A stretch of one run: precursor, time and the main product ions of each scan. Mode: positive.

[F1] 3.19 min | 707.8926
70.0677 13
129.1067 17
130.0545 28
136.0817 29
143.1237 32
147.0823 52
171.1203 17
173.1362 39
183.1575 15
201.1319 16
213.1329 16
226.1281 20
233.1383 100
234.1407 14
261.1345 34
298.1897 10
354.2317 11
357.2285 20
397.2633 17
425.2701 12
444.7241 10
492.7723 21
493.2664 15
496.3338 22
524.3415 11
622.8360 50
623.3376 46
623.8365 19

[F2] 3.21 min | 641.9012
70.0683 4
86.1001 3
129.1074 5
130.0553 5
147.0826 24
173.1361 15
201.1323 9
216.1079 5
216.1443 4
227.1129 6
244.1403 100
245.1429 13
303.1443 4
398.2233 2
416.2345 2
440.2711 2
503.2706 4
631.3708 2

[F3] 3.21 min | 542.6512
70.0683 20
84.0478 47
84.0842 24
86.1002 79
101.0749 35
110.0755 27
129.1069 100
131.1230 35
132.1075 71
136.0814 30
173.1358 34
197.1371 28
214.1638 23
217.1440 46
219.1438 61
225.1335 19
226.1281 33
235.1297 18
242.1606 51
244.1393 24
245.1399 38
316.1804 24
340.2011 20
357.2285 22
427.2741 23
476.2950 31
494.2970 19
525.8143 21

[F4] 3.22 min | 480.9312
70.0678 19
84.0477 23
84.0849 27
86.1004 38
101.0751 12
102.0589 18
110.0754 44
120.0861 46
129.1075 100
130.0554 37
136.0815 49
147.0830 16
157.0678 11
169.1406 13
181.0682 19
183.1583 14
197.1374 13
215.1470 13
217.0920 47
217.1430 29
226.1640 14
235.1273 14
244.1406 12
245.0876 30
245.1408 18
326.7112 16
354.1935 12
376.2495 20

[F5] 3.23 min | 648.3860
84.0479 20
86.1001 47
105.0699 32
110.0748 27
120.0854 31
129.1071 84
130.0557 32
136.0811 39
147.0827 27
169.1410 20
173.1365 46
181.0675 20
187.1520 20
197.1389 30
201.1329 42
215.1486 46
216.1073 100
216.1443 20
226.1305 35
233.1607 48
243.1444 26
268.1052 22
285.1318 91
286.1188 24
302.1855 20
303.1439 94
398.2190 32
415.2738 21

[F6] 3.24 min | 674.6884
84.0456 33
86.0975 47
101.0721 22
102.0564 31
110.0726 63
129.1037 58
132.0788 29
132.1035 67
153.1045 29
197.1314 40
201.1086 70
226.0860 24
229.1042 77
243.1375 100
342.1892 25
399.2101 31
409.2253 28
419.2117 32
437.2223 66
502.2599 30
508.2614 52
511.2653 43
559.7924 38
560.2933 23
587.3135 35
625.3128 40
625.8157 28
636.3210 45

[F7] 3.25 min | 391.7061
70.0663 17
84.0818 19
104.0542 23
120.0819 37
123.0455 4
129.1037 100
130.0668 6
130.1071 5
136.0779 25
147.1143 6
165.0571 9
175.0902 5
181.0995 4
182.0833 6
200.0731 3
217.1001 3
217.1376 35
218.1413 5
226.1588 51
227.1597 5
234.1278 6
244.1702 9
245.1324 11
293.1548 10
300.1747 5
310.1819 33
311.1857 6
373.2296 5

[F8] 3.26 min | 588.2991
70.0645 12
120.0794 8
166.0848 30
167.0880 3
169.1321 95
170.1349 11
181.0957 18
197.1270 73
198.1300 9
199.1066 4
209.0904 24
210.0936 3
227.1011 3
229.1164 4
263.1374 100
264.1405 18
298.1741 4
308.1583 3
326.1691 60
327.1721 11
374.1690 11
375.1714 3
392.1795 10
393.1819 2
423.2219 3
588.2993 22

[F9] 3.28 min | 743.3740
70.0651 11
136.0737 18
143.1161 44
171.1114 17
197.1275 11
200.1010 26
201.0853 27
218.1111 28
233.1266 100
234.1297 16
261.1208 41
268.1636 10
292.1281 14
328.2208 23
363.1693 16
421.1686 10
428.2467 17
444.6992 10
445.2037 11
493.2291 9
528.2650 18
528.7653 10
613.7982 15
614.3005 10
628.2823 9
658.3214 67
658.8245 56
659.3239 24

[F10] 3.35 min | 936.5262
129.1030 6
147.0776 5
173.1305 12
201.1257 8
226.1214 11
354.2181 17
357.2179 5
425.2561 9
503.2524 4
515.2888 11
524.3254 11
622.8157 4
623.3185 3
730.4181 10
731.4214 4
732.4406 22
732.9432 17
733.4435 7
767.9792 4
781.9758 26
782.4775 22
782.9783 10
783.4800 4
843.5043 12
844.5082 5
884.4745 5
884.9773 5
936.5269 100

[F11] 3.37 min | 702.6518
70.0663 15
84.0456 15
86.0978 18
101.0724 11
129.1042 40
130.0517 95
147.0787 100
169.1364 16
173.1314 80
183.1523 16
198.1280 17
201.1269 35
216.1018 18
216.1380 15
226.1230 47
233.1321 11
240.1389 11
354.2204 38
356.2000 11
357.2178 12
425.2592 31
470.7861 13
480.2301 11
497.2557 11
503.2550 12
524.3292 23
631.3524 12
643.3879 12

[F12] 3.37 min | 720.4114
70.0663 18
84.0455 21
101.0723 26
129.1039 35
169.1360 17
173.1313 100
183.1521 17
198.1276 20
200.1064 82
201.0907 82
201.1265 40
216.1017 20
216.1382 16
218.1174 46
226.1227 59
337.1933 13
354.2207 55
425.2594 39
470.7852 21
480.2303 13
503.2563 15
524.3291 36
621.3834 14
628.2993 14
631.3530 17
643.3880 17
706.3745 23
706.8759 18

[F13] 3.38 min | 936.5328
129.1051 14
147.0785 9
173.1310 23
198.1262 7
201.1267 16
216.1037 7
226.1225 27
288.1614 7
337.1951 7
354.2197 35
357.2177 11
425.2591 18
503.2561 7
515.2913 12
524.3288 21
622.8182 7
631.3530 7
730.4214 17
732.4456 30
732.9484 30
733.4464 13
781.9811 39
782.4814 37
782.9824 13
843.5076 22
844.5093 9
884.4794 10
936.5306 100

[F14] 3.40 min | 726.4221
70.0666 17
86.0982 17
129.1048 15
130.0525 41
147.0794 62
169.1375 100
183.1532 16
185.1691 94
197.1331 52
198.1299 23
213.1646 46
226.1242 67
233.1339 21
310.2193 18
354.2229 53
356.2021 21
357.2207 22
407.2504 17
425.2615 63
492.7622 14
496.3368 17
524.3321 59
525.3346 17
621.3868 27
655.7014 19
656.0362 14
706.3771 17
720.4570 19

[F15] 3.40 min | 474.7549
84.0465 14
86.0981 55
87.0568 14
120.0829 86
121.0850 10
129.1053 11
132.0789 12
136.0784 10
157.1372 100
158.1409 10
166.0897 35
185.1328 43
197.1335 12
199.0755 11
215.1432 18
216.1026 40
226.0875 22
228.1391 24
231.1172 13
244.0984 67
276.1412 24
277.1266 17
299.1783 32
311.1115 10
328.1382 18
357.1857 18
373.1611 15
428.2253 22

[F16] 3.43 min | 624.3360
84.0468 3
86.0987 5
101.0734 4
110.0740 4
129.1067 3
132.1053 7
173.1336 4
181.0656 2
217.0889 10
217.1399 5
219.1400 9
242.1572 3
245.0843 14
245.1359 4
316.1751 3
358.1731 3
476.0093 3
478.0039 4
540.0220 11
558.0330 4
598.3271 2
612.3255 2
622.0475 100

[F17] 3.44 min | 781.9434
86.0988 28
129.1057 27
136.0793 92
181.1024 48
229.1000 35
239.1577 29
240.1420 39
243.1156 35
257.1682 34
268.1736 42
276.1425 45
277.1270 46
292.1382 100
294.1537 41
357.1628 33
381.2621 45
391.1738 23
408.2006 22
420.2010 50
505.2203 23
522.2468 25
635.3669 27
699.4022 36
699.9021 33
744.4260 22
773.4299 32
773.9327 33
781.9432 62

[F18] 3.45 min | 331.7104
70.0667 12
86.0979 56
110.0255 25
112.0889 28
113.1091 32
115.0886 15
120.0827 47
138.0934 13
141.1048 66
155.1208 32
158.0955 13
166.0896 33
175.1225 65
183.1169 17
183.1410 19
185.1072 17
200.1428 18
209.1696 12
253.1714 59
262.1607 12
263.1452 18
270.1980 12
271.1827 13
288.2093 100
289.2121 14
305.1675 65
322.1945 82
323.1978 12

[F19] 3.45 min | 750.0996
70.0666 14
86.0979 16
101.0727 13
169.1368 87
185.1686 100
197.1326 52
198.1300 19
200.1071 51
201.0914 49
213.1643 52
218.1183 39
226.1234 52
233.1333 15
310.2191 21
354.2218 48
356.2006 18
407.2499 12
425.2604 55
426.2619 12
428.2598 14
496.3350 14
524.3306 57
525.3328 18
621.3852 26
679.3808 13
706.3765 26
706.8771 17
720.4552 24

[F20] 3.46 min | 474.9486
70.0668 9
84.0455 13
84.0821 11
86.0977 13
103.0565 5
120.0829 100
121.0856 10
129.1045 61
130.0521 57
130.1077 5
136.0777 38
147.0790 37
181.1378 5
183.1526 17
197.1684 4
201.1275 7
207.1170 10
226.1234 14
229.1233 8
235.1119 5
244.1343 17
247.1494 4
249.1658 5
254.1545 5
313.1571 6
331.1694 7
357.2212 6
444.2597 10

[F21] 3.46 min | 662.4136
86.0978 3
120.0831 4
129.1046 3
136.0784 4
141.1041 2
147.0792 2
159.0946 7
169.1006 3
200.1435 15
207.1168 3
227.1077 3
228.1389 14
229.1241 2
235.1126 5
253.1718 4
305.1677 6
341.2252 3
344.1891 8
382.1832 3
415.2067 3
418.2537 3
497.3311 3
498.3178 2
515.3422 21
516.3444 6
645.3878 3
659.3548 3
662.4130 100

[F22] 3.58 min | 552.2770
84.0444 4
101.0710 4
119.0491 3
136.0758 100
137.0788 9
141.0659 4
159.0769 3
165.0551 12
182.0818 17
183.1497 25
184.1532 3
197.1295 4
211.1449 15
230.1145 4
247.1092 9
268.1670 15
269.1257 3
292.1303 10
293.1150 14
299.1405 55
300.1435 11
310.1412 3
327.1357 28
328.1387 6
351.2046 12
369.2151 6
426.2041 5
497.2750 3

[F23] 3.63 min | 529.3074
70.0671 8
84.0462 14
84.0829 11
86.0985 14
101.0731 11
119.0519 8
120.0835 94
121.0868 9
123.0472 10
129.1050 60
136.0788 100
137.0825 10
165.0590 38
182.0857 42
183.1539 30
207.1181 18
211.1495 9
226.1244 15
235.1134 9
244.1357 23
247.1147 18
292.1372 22
293.1217 19
331.1708 10
444.2616 15
478.2431 11
511.8027 9
519.8163 11

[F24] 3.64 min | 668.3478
70.0669 3
120.0834 9
136.0788 15
199.1130 27
200.1161 3
227.1088 44
228.1116 6
243.1407 17
244.1436 3
261.1511 9
283.1519 17
284.1552 3
311.1476 5
340.1960 5
358.2075 100
359.2104 21
360.2126 2
521.2750 5
668.3475 2

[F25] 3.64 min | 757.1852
84.0460 11
101.0729 17
120.0836 53
129.1052 20
166.0905 100
167.0935 11
169.1376 10
173.1329 50
198.1295 10
201.1287 26
216.1033 11
217.1397 13
226.1247 37
227.1094 14
237.1298 46
344.1917 75
345.1935 11
347.1809 13
354.2235 33
425.2621 22
470.7894 14
524.3329 19
588.3185 28
706.3800 11
730.4292 30
731.4321 11
732.4519 25
732.9545 19

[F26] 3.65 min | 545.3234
130.0681 8
132.0837 8
132.1043 6
159.0957 100
160.0985 12
170.0643 39
171.0677 5
181.0654 5
182.1335 4
183.1175 7
184.1173 4
187.0916 19
200.1445 9
204.1187 36
205.1212 5
215.1234 11
225.1081 8
228.1403 4
270.1313 4
287.1581 9
298.1269 30
299.1302 6
315.1537 44
316.1562 9
341.2278 8
352.1753 4
414.2249 7
511.2687 5

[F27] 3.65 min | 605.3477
70.0668 7
86.0981 7
110.0736 6
127.0893 10
129.1047 7
136.0789 100
137.0821 10
155.0852 33
159.0959 13
175.1232 12
181.1015 35
183.1537 20
185.1701 6
211.1494 11
240.1774 11
256.1507 8
266.1209 7
268.1734 19
275.1105 7
292.1375 14
339.2476 9
351.2124 14
367.2434 6
379.2065 6
399.1788 8
464.7664 11
465.2674 8
530.3562 15

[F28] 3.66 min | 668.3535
70.0675 4
120.0845 12
136.0800 18
197.1353 2
199.1148 31
200.1180 3
227.1108 48
228.1139 6
243.1429 20
244.1461 3
245.1226 2
261.1535 10
283.1545 17
284.1576 4
311.1506 5
340.1994 5
358.2107 100
359.2137 21
360.2157 2
521.2798 4

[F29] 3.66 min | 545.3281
70.0677 10
120.0845 41
129.1064 16
143.1226 26
147.1181 10
159.0971 100
160.1001 12
169.1032 10
170.0659 39
171.1185 12
187.0930 19
199.1146 22
204.1219 35
217.1415 86
218.1450 13
219.1566 15
227.1109 70
245.1372 30
298.1295 26
315.1566 37
326.1834 43
338.6998 15
351.2158 36
374.1848 11
450.2878 17
460.7641 23
461.2664 10
473.2572 13

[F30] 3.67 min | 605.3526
70.0674 8
84.0835 6
86.0986 15
110.0749 8
120.0843 17
127.0918 13
129.1065 30
136.0800 100
137.0835 12
155.0866 23
159.0993 12
175.1252 12
181.1036 25
183.1564 24
211.1515 12
217.1428 7
227.1107 8
240.1808 8
268.1754 15
279.1417 9
281.1592 7
292.1384 12
339.2162 9
339.2455 6
351.2163 13
379.2126 7
476.3058 7
530.3599 9

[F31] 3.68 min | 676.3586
86.0986 4
120.0846 27
121.0885 3
129.1063 3
136.0798 100
137.0833 9
157.1384 12
182.0876 7
185.1348 27
186.1357 3
207.1188 5
235.1159 5
283.1549 32
284.1577 7
303.1811 5
311.1509 15
312.1525 3
329.1613 30
330.1660 6
348.2049 27
349.2078 6
382.1882 3
467.2818 5
468.2834 3
492.2312 5
495.2782 5
676.3547 3

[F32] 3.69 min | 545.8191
70.0672 20
120.0842 82
121.0873 12
129.1060 26
141.1065 13
143.1223 27
147.1173 13
169.1029 13
171.1184 13
199.1145 40
204.1409 32
217.1408 100
218.1440 17
219.1561 25
227.1103 98
228.1134 14
245.1368 36
247.1520 11
326.1822 53
327.1855 11
338.6988 14
351.2148 45
374.1842 15
445.2591 12
450.2866 17
460.7635 17
461.2656 11
473.2555 14

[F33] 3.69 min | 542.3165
70.0675 12
84.0831 7
120.0843 100
121.0876 10
129.1061 27
130.0907 6
141.1065 13
143.1220 10
147.1173 9
169.1028 13
186.1301 11
199.1145 30
201.1299 8
204.1407 11
217.1408 56
218.1436 8
219.1565 44
220.1595 7
227.1105 60
228.1137 6
234.1526 12
245.1367 20
247.1525 18
326.1825 26
351.2148 14
374.1844 8
450.2866 6
473.2556 7

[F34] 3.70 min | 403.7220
70.0674 16
72.0831 2
110.0744 3
116.0743 3
120.0843 100
121.0875 10
136.0788 12
141.1066 14
142.1097 2
148.0657 4
169.1027 13
217.1403 25
218.1453 6
219.1569 43
220.1594 7
222.1342 5
227.1084 3
233.1458 2
245.1226 35
246.1273 5
247.1529 25
248.1547 4
296.1697 3
300.1805 6
316.1729 3
318.1921 8
321.2077 3
365.2097 2

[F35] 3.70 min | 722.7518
86.0987 15
120.0844 84
121.0878 10
129.1060 27
141.1067 14
169.1027 19
199.1142 15
217.1407 36
219.1563 100
220.1600 16
227.1102 36
233.1364 11
234.1521 13
245.1359 19
245.1935 8
247.1521 58
248.1545 10
318.1916 13
326.1817 20
513.3310 8
568.3373 10
568.8369 8
616.6893 10
617.0237 9
640.3721 14
640.7034 14
641.0380 8
689.4103 10

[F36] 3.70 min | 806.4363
120.0841 8
169.1025 6
217.1411 15
219.1558 9
245.1220 100
246.1255 12
247.1526 12
288.1803 3
296.1709 3
316.1765 8
318.1921 9
392.1960 10
393.2011 2
415.2487 6
420.2445 2
489.2510 38
490.2538 10
491.2613 2
534.3257 6
560.2907 13
561.2930 3
562.3206 7
563.3234 4
806.4352 13

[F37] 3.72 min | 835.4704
136.0773 63
240.1017 17
242.1537 17
243.1381 33
249.1636 8
258.1126 13
260.1646 26
277.1593 8
334.1818 82
335.1846 16
354.1724 8
371.1984 24
372.1871 12
389.2098 20
419.2723 20
435.2313 7
447.2675 19
463.2267 24
464.2297 6
502.2951 9
548.3173 14
558.3018 6
576.3122 33
577.3154 11
593.3390 7
704.3729 26
705.3731 12
835.4700 100

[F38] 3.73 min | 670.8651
110.0727 11
120.0821 13
136.0773 54
173.1308 63
201.1264 100
202.1289 12
217.1371 44
227.1059 13
235.1473 25
245.1323 21
263.1429 11
270.1238 30
300.1971 55
301.1987 11
337.2282 17
358.2032 29
365.2240 13
417.7352 11
439.7371 11
470.2453 10
474.2877 10
480.2642 10
502.2852 21
521.2702 14
537.2870 9
539.7954 11
634.3398 66
635.3423 26

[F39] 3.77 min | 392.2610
86.0975 18
103.0553 3
120.0822 100
121.0853 11
132.1032 2
233.1685 20
234.1716 3
245.1900 6

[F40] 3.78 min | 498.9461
70.0660 8
84.0817 5
120.0820 100
121.0849 8
129.1037 25
141.1039 12
161.1304 4
169.0993 10
186.1260 12
191.1206 6
199.1103 13
217.1362 22
218.1395 4
219.1162 5
219.1516 29
220.1553 4
226.1203 9
227.1061 19
245.1318 9
247.1473 13
258.1489 6
276.1597 4
326.1766 9
374.1789 4
389.1867 5
461.2776 6
462.2431 5
467.2636 4

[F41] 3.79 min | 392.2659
86.0985 17
103.0565 3
120.0836 100
121.0868 10
233.1711 18
234.1743 3
245.1927 5

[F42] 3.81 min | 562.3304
70.0664 7
72.0827 10
86.0987 20
101.0731 7
120.0835 37
129.1051 27
136.0790 100
137.0819 9
183.1180 6
183.1540 21
185.1691 35
200.1450 8
207.1182 9
211.1500 9
213.1668 7
216.1036 6
217.1398 8
228.1398 11
235.1147 6
244.0993 21
244.1344 9
281.1563 12
305.1722 7
322.1957 10
339.2127 8
358.1455 9
435.2842 8
478.2452 6

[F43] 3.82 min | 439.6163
84.0830 23
86.0979 23
103.0562 6
110.0755 10
117.0366 10
120.0836 94
121.0883 7
129.1054 80
130.1091 9
141.1042 6
145.0328 36
149.0635 6
166.0910 29
177.0585 100
178.0628 13
184.0784 6
200.0747 8
200.1483 5
212.0733 10
224.1822 6
228.1394 10
229.1007 11
235.1147 12
242.1933 10
265.1630 12
294.1892 6
342.1882 15
343.1958 5

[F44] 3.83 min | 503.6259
70.0670 10
84.0842 10
86.0976 23
103.0572 6
120.0835 100
121.0872 7
129.1047 36
136.0802 14
141.1044 17
155.1206 7
159.0963 8
169.1013 13
183.1156 10
186.1289 13
199.1137 16
200.1451 44
201.1370 6
217.1399 18
219.1554 26
220.1587 8
227.1099 24
228.1130 5
228.1414 15
245.1364 10
247.1524 17
272.1691 7
290.1786 5
474.2770 7

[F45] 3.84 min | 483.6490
70.0673 6
84.0460 6
84.0822 29
86.0975 15
91.0565 5
101.0725 7
110.0727 7
119.0522 10
120.0831 14
129.1055 40
130.1084 7
132.1054 8
136.0790 100
137.0794 8
159.0949 6
169.1380 9
183.1544 14
197.1717 6
200.1446 9
211.1513 5
247.1503 6
249.1664 5
277.1606 8
313.2343 6
337.2323 5
339.2161 13
394.2774 7
441.3301 5

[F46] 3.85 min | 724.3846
86.0978 17
132.1041 16
169.1368 50
173.1319 11
187.1478 17
197.1324 44
215.1434 23
216.1020 15
217.1377 12
233.1543 100
234.1572 12
245.1334 13
285.1254 16
326.1778 70
327.1790 19
328.1731 12
346.1830 15
391.6976 11
457.2184 14
475.2289 21
542.7623 29
543.2636 18
551.7676 18
552.2703 12
570.3040 20
658.8349 16
659.3373 13
671.3533 17

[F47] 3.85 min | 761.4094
120.0826 36
159.1158 31
226.1233 25
269.1124 46
278.1560 24
295.1461 38
296.1651 25
323.1784 58
363.1848 24
380.1798 54
392.2008 100
393.2049 23
395.2375 28
397.1738 45
410.2120 51
485.2496 51
485.7524 31
526.2811 24
533.7779 28
623.8244 23
632.8291 26
640.3790 47
673.3568 45
682.3643 51
682.8660 40
747.8851 46
748.3870 44
759.3500 27

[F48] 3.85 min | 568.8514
84.0466 7
84.0815 13
86.0984 15
101.0730 17
120.0822 25
129.1035 27
132.1048 10
136.0777 100
137.0806 11
181.1359 8
183.1522 28
197.1682 11
211.1484 23
217.1367 9
231.1739 13
235.1480 15
247.1485 12
264.1394 9
292.1335 9
339.2096 59
340.2122 11
372.2343 8
377.2626 10
387.2472 16
405.2573 47
406.2609 15
502.2781 15
502.3093 19

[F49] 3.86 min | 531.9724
70.0664 7
84.0819 5
86.0981 7
120.0828 100
121.0855 13
129.1045 29
130.0672 5
130.1066 5
136.0792 16
141.1040 13
159.0935 6
169.0996 18
183.1530 7
186.1256 10
199.1117 16
217.1374 23
218.1390 6
219.1538 45
220.1565 8
227.1075 27
240.1390 9
245.1311 14
247.1479 14
316.1713 6
326.1770 11
462.2468 5
516.7989 11
517.2985 6

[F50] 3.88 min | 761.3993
120.0810 36
159.1135 30
226.1204 24
269.1091 46
278.1519 24
295.1427 41
296.1623 24
323.1746 59
363.1804 24
380.1750 55
380.6768 23
392.1964 100
395.2320 28
397.1690 42
410.2071 57
485.2452 50
485.7451 26
526.2759 22
623.8146 23
632.8221 24
640.3709 50
673.3472 48
682.3569 46
682.8580 39
747.8759 45
748.3784 40
748.8774 25
759.3392 29

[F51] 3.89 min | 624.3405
110.0720 6
116.0710 10
171.0775 4
183.1499 3
189.0882 5
211.1445 3
217.0839 10
251.1520 3
316.1516 2
343.1642 2
365.1953 2
393.9752 2
475.9953 2
477.9919 4
494.2377 3
540.0110 11
558.0223 4
607.3256 2
622.0337 100

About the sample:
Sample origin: Mus musculus
Mass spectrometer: impact
Method: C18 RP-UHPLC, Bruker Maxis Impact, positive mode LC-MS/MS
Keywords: GNPS, Metabolomics, mus musculus
